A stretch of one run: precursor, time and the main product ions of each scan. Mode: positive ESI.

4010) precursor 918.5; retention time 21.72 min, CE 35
902.3|999, 903.3|777, 901.7|167, 433.2|97, 884.3|91, 758.2|71, 434.1|70, 432.1|55, 885.3|48, 596.2|45, 416.2|32, 414.2|28, 883.7|23, 415.1|22, 594.3|22

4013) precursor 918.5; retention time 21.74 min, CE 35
901.2|999, 902.3|804, 433.1|127, 884.3|84, 432.1|76, 883.3|74, 595.1|41, 415.1|36, 414.0|23, 757.2|22

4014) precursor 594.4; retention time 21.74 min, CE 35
594.1|999, 576.2|125, 577.2|44

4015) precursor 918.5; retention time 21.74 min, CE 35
902.2|999, 903.3|585, 884.2|67, 433.1|63, 434.2|52, 885.2|49, 432.1|38, 758.3|30, 596.2|30, 759.3|22, 415.0|21

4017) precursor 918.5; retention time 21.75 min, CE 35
918.3|999, 901.3|125, 900.2|97, 432.0|20, 883.4|12, 594.2|8, 882.3|8, 414.1|7

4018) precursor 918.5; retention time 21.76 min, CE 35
901.3|999, 902.4|708, 433.1|94, 432.1|82, 883.2|78, 884.3|77, 595.2|49, 414.3|37, 415.1|34, 757.2|23

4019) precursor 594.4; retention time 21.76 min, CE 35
594.1|999, 576.1|180, 577.1|56

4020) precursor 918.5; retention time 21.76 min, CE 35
902.3|999, 903.3|749, 901.6|141, 884.3|109, 433.1|97, 885.3|80, 432.0|68, 434.2|56, 596.2|52, 415.2|47, 414.3|40, 595.2|29, 758.3|28, 416.1|27, 577.1|22

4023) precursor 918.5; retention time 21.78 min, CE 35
901.3|999, 902.3|770, 433.1|107, 884.2|94, 432.0|85, 883.1|68, 595.1|49, 415.1|43, 414.1|30

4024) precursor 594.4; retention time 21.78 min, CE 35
594.1|999, 576.2|247, 577.1|67

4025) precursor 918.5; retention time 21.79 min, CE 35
902.3|999, 903.3|534, 433.1|77, 885.3|70, 884.2|62, 432.1|47, 434.1|43, 758.2|35, 596.0|32, 415.1|23, 595.0|23

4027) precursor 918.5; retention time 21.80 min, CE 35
918.2|999, 901.3|130, 900.3|102, 432.0|17, 883.3|13, 882.3|8, 594.2|8, 414.1|7

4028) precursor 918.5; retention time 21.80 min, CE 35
901.2|999, 902.3|812, 432.1|113, 433.1|96, 884.2|74, 883.2|63, 415.2|61, 414.1|43, 595.2|31, 594.2|26, 757.4|22, 434.1|20

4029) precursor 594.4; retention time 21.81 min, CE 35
594.1|999, 576.2|274, 577.1|86

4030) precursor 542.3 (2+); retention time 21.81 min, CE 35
610.0|999, 456.5|229, 448.1|168, 294.7|131, 452.0|98, 455.6|54, 324.7|48, 533.0|35, 592.2|32, 385.9|29, 611.0|29

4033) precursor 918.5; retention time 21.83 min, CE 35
901.3|999, 918.6|809, 902.4|744, 433.1|110, 884.3|76, 883.2|68, 432.1|67, 415.1|45, 414.1|34, 594.3|28, 757.2|26, 595.3|26

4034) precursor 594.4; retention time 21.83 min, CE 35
594.1|999, 576.2|306, 577.1|72

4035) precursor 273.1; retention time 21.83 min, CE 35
272.8|999

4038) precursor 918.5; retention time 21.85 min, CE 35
901.2|999, 902.3|817, 433.2|127, 432.1|110, 883.3|65, 884.3|60, 595.3|54, 415.1|48, 414.1|48, 594.3|28, 559.2|27, 596.2|23

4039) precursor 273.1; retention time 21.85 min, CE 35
272.7|999

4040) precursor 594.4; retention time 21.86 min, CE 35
594.1|999, 576.1|270, 577.1|68

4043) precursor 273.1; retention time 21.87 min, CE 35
272.8|999

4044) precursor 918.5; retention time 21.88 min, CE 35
901.2|999, 902.3|921, 433.1|121, 884.2|106, 432.1|96, 883.3|90, 757.2|56, 414.1|47, 414.9|39, 595.1|32, 577.2|26, 596.1|23

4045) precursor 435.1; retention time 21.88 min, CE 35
272.7|999, 434.8|66, 416.8|62

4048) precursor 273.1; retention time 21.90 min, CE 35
272.8|999

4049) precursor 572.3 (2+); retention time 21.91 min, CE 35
669.7|999, 562.9|367, 652.1|307, 456.4|266, 508.0|153, 294.7|127, 669.0|113, 481.8|101, 324.6|54, 455.8|51, 618.4|39, 572.2|37, 507.3|36, 489.9|34, 592.1|33, 416.0|27, 401.0|26, 480.9|23

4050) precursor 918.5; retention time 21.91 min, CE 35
901.2|999, 902.4|759, 433.1|118, 884.3|89, 432.1|70, 883.3|61, 595.2|60, 415.1|37, 757.2|35, 414.2|35

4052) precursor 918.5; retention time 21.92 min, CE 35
918.3|999, 901.2|118, 900.2|99, 432.0|18, 883.4|10, 414.1|9, 594.1|7, 882.3|7, 433.1|6

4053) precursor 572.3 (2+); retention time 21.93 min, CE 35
669.8|999, 563.1|340, 652.1|322, 456.6|234, 670.8|196, 507.9|158, 294.6|126, 669.1|120, 481.9|119, 456.0|97, 653.2|97, 571.9|64, 592.1|44, 324.8|42, 618.4|41, 562.4|37, 490.1|34, 496.8|28

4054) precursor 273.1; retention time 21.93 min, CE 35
272.8|999

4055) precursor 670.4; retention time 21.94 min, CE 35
652.1|999

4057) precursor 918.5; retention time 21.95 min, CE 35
918.3|999, 901.3|119, 900.2|88, 432.0|23, 883.2|11, 594.1|7, 414.0|7, 882.3|6, 433.0|6

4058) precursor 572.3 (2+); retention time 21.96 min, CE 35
669.8|999, 562.8|361, 652.0|289, 456.4|272, 507.7|166, 294.7|138, 481.9|95, 669.1|85, 572.1|58, 592.1|38, 481.2|37, 490.0|35, 324.9|34, 455.5|32, 496.9|30, 415.8|29, 671.0|26, 653.1|26

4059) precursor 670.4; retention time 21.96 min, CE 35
652.0|999, 647.4|29

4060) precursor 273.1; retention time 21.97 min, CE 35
272.8|999

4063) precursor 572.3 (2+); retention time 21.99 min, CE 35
669.7|999, 652.0|287, 562.7|260, 456.4|253, 507.7|147, 481.8|130, 294.7|127, 572.2|54, 324.4|51, 563.5|37, 592.1|32, 490.1|32, 455.5|27, 496.8|24, 618.4|22

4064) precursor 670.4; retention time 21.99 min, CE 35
652.0|999, 647.4|45, 610.1|44

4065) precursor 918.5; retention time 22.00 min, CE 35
901.2|999, 902.3|866, 433.2|142, 432.0|134, 883.2|88, 884.3|88, 415.2|54, 757.3|48, 595.2|45, 414.1|35

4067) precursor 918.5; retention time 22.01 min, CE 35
918.3|999, 901.2|124, 900.3|101, 432.0|25, 883.3|12, 882.2|9, 414.0|8, 594.1|7, 433.2|5

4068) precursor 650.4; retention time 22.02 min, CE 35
590.1|999, 650.0|692, 591.1|216, 632.0|109, 572.2|36, 633.1|29

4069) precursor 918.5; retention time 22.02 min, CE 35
901.2|999, 902.3|862, 433.1|193, 432.1|167, 884.3|69, 883.2|69, 595.3|66, 757.3|57, 415.0|39, 414.1|33, 756.6|24

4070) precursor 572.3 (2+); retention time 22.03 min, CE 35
669.7|999, 562.9|318, 652.1|284, 456.6|252, 572.2|208, 294.6|156, 481.8|140, 507.9|115, 562.3|88, 668.9|81, 455.6|58, 324.7|58, 542.5|50, 507.2|49, 553.9|35, 592.0|31, 323.8|28, 400.9|27

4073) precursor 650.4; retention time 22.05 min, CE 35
590.1|999, 650.0|693, 591.1|229, 632.0|125, 572.0|34, 633.1|33

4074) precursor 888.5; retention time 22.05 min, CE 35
888.2|999, 871.2|129, 870.2|87, 432.1|18, 853.3|11, 852.5|6

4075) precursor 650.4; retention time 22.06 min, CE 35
592.1|999, 593.1|183, 634.1|98, 574.1|34, 635.1|21

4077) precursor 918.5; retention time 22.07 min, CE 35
918.3|999, 901.3|128, 900.2|110, 432.0|88, 594.2|21, 414.1|16, 883.3|12, 882.3|9, 756.1|8, 433.1|8, 558.1|8

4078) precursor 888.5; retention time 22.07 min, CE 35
888.2|999, 870.4|111, 871.3|104, 432.1|20, 853.2|11, 414.0|7, 852.1|7

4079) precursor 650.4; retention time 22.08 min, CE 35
590.0|999, 650.1|768, 591.1|268, 632.0|134, 572.1|39, 633.1|37

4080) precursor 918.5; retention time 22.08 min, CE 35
901.2|999, 902.2|762, 433.1|744, 432.0|498, 595.2|237, 757.2|98, 415.0|97, 559.1|87, 883.3|85, 594.2|74, 558.4|62, 884.4|55, 414.1|49, 577.2|45, 756.5|37, 511.2|31, 510.1|23, 576.2|22

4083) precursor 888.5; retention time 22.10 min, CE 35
888.2|999, 871.3|122, 870.3|97, 432.0|19, 853.3|9, 852.2|7, 414.2|6

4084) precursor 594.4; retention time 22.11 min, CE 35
594.1|999, 576.1|59, 577.2|20

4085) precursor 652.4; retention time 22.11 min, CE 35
592.1|999, 652.0|832, 593.2|284, 634.1|108, 574.1|32, 635.2|23

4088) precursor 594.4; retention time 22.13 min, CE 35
594.2|999, 576.1|42, 577.1|19

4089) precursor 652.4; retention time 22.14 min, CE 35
592.1|999, 652.1|783, 593.1|291, 634.0|97, 635.0|37, 574.1|35

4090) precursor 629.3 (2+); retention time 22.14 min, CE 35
785.2|999, 784.2|653, 629.0|160, 621.9|146, 456.4|146, 294.8|99, 539.0|75, 457.4|57, 593.3|56, 622.9|56, 464.8|53, 585.0|47, 620.3|40, 539.6|34, 612.0|33, 619.7|33, 466.6|29, 324.6|27

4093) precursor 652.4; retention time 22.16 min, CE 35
592.1|999, 652.1|762, 593.2|240, 634.0|101, 635.1|32, 574.1|28

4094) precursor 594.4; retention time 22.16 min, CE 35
594.1|999, 576.1|42, 577.1|14

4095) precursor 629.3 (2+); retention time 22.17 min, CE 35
785.1|999, 784.1|472, 629.0|198, 623.1|162, 324.7|120, 294.6|103, 456.5|94, 622.1|75, 538.9|64, 455.9|49, 612.1|44, 783.5|38, 619.5|29, 858.2|28, 295.9|26, 724.3|25, 950.8|24, 554.6|23

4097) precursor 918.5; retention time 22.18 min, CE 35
918.2|999, 432.1|459, 901.3|134, 900.2|120, 594.1|102, 558.1|46, 433.1|40, 414.0|33, 756.2|28, 510.0|23, 528.2|18, 595.1|14, 576.1|12, 738.3|11

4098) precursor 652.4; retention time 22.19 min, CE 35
592.1|999, 652.0|778, 593.1|218, 634.0|120, 574.1|37, 635.0|30

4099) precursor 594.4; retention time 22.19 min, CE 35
594.2|999, 576.1|39, 577.1|17

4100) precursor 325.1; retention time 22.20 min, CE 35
324.7|999, 162.6|276, 288.7|171, 270.7|107, 306.6|92, 144.6|84, 288.0|33, 266.9|27, 126.7|18, 252.8|13, 246.7|11, 289.8|6, 279.0|6

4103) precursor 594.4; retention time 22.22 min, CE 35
594.1|999, 576.1|52, 577.1|17

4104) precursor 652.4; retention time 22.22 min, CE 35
592.1|999, 652.0|767, 593.1|224, 634.1|126, 574.1|30, 635.1|22

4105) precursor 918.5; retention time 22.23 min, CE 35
433.0|999, 901.2|619, 432.0|618, 902.4|357, 595.2|257, 594.1|134, 757.1|117, 559.2|96, 414.0|61, 415.1|61, 511.1|52, 558.0|47, 884.3|44, 529.1|37, 883.3|34, 434.1|34, 756.2|28, 541.1|26

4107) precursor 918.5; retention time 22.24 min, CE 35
918.3|999, 432.0|279, 901.3|129, 900.2|115, 594.2|70, 558.0|29, 414.0|27, 756.2|27, 883.2|13, 433.2|13, 510.1|12, 576.1|11, 528.2|7, 882.2|7, 540.1|6

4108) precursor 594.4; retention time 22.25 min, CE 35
594.1|999, 576.1|68, 577.2|23, 435.9|7, 519.9|6

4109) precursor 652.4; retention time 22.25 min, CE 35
592.1|999, 652.1|790, 593.1|230, 634.0|111, 635.1|39, 574.2|33

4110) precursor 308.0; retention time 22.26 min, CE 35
307.6|999, 289.8|3, 290.7|2, 248.9|1, 271.9|1, 262.0|1, 206.1|1, 272.7|1, 298.9|1, 196.0|1, 287.9|1, 247.2|1, 174.8|1, 209.9|1, 96.9|1, 242.8|1, 183.9|1, 226.8|1

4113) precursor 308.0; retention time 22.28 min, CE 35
307.6|999, 289.8|3, 290.7|2, 287.3|1, 248.8|1, 216.9|1, 178.9|1, 100.9|1, 176.9|1, 234.9|1, 262.8|1, 280.8|1

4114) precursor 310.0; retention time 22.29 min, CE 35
309.7|999, 291.8|4, 289.3|1, 292.8|1, 197.8|1, 286.7|1, 186.1|1, 262.9|1, 273.9|1, 263.8|1, 252.0|1, 281.7|1, 237.9|1, 187.8|1, 300.8|1, 283.0|1, 152.0|1, 211.0|1

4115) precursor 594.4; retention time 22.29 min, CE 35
594.1|999, 576.2|94, 435.9|46, 520.1|35, 577.1|24, 435.0|14, 521.1|11, 519.1|6, 254.9|5

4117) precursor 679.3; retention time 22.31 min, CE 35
646.9|999, 642.8|680, 521.9|551, 660.9|197, 507.8|92, 648.0|82, 525.9|65, 628.8|56, 619.0|48, 464.0|33, 602.9|27, 523.0|26, 643.9|25, 513.8|22, 662.1|22, 610.9|21, 432.8|20

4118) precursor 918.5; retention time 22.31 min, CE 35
918.2|999, 901.3|127, 432.0|116, 900.3|114, 594.2|32, 414.1|15, 883.3|12, 558.1|12, 756.2|12, 433.1|9, 882.2|7, 510.1|6

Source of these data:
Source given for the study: Solanum lycopersicum
Acquired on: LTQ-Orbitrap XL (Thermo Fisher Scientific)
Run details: organism: Solanum lycopersicum; dev stage: stage 3 fruit; ecotype: Micro-Tom; cultivar: Micro-Tom; tissue: fruit
Data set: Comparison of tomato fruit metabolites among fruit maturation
